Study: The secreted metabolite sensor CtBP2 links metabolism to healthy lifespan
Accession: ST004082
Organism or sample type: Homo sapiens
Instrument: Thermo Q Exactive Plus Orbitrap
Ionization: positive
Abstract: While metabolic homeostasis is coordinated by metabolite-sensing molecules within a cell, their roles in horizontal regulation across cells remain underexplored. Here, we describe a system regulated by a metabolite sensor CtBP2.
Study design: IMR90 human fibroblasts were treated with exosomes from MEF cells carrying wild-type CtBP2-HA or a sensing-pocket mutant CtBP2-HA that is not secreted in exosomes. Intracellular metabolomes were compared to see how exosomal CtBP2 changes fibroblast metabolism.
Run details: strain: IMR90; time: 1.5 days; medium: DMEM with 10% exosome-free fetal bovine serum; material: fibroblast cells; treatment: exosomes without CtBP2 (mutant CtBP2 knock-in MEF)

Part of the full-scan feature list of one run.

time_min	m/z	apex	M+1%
18.08	302.085	4.3e4	29
18.08	132.958	2.8e4	-
18.08	115.039	2.0e4	-
18.08	194.048	1.7e4	-
18.08	189.112	1.6e4	-
18.08	430.076	1.4e4	-
18.08	653.070	1.2e4	-
18.09	283.011	1.2e5	-
18.09	419.084	3.8e4	11
18.09	424.178	3.5e4	21
18.09	278.008	3.2e4	-
18.09	251.061	3.1e4	17
18.09	267.038	2.6e4	-
18.09	285.011	1.8e4	-
18.09	209.048	1.4e4	-
18.09	119.019	1.3e4	-
18.11	137.059	3.2e4	9
18.12	137.029	1.7e4	-
18.12	253.050	1.5e4	-
18.12	169.086	1.2e4	-
18.13	69.113	2.9e4	-
18.13	282.003	2.0e4	-
18.14	61.028	3.2e4	-
18.16	141.091	1.4e4	-
18.18	659.984	6.7e4	11
18.18	164.984	3.5e4	-
18.18	181.987	3.5e4	-
18.18	84.960	2.5e4	-
18.18	201.112	2.2e4	-
18.19	69.033	2.0e4	-
18.21	101.023	4.9e4	5
18.21	119.034	1.3e4	-
18.22	111.011	1.3e4	-
18.24	167.013	3.0e4	-
18.25	129.054	5.4e4	-
18.25	168.979	4.3e4	-
18.25	136.953	2.0e4	-
18.25	170.980	1.4e4	-
18.27	118.086	1.3e5	-
18.28	141.091	1.6e4	-
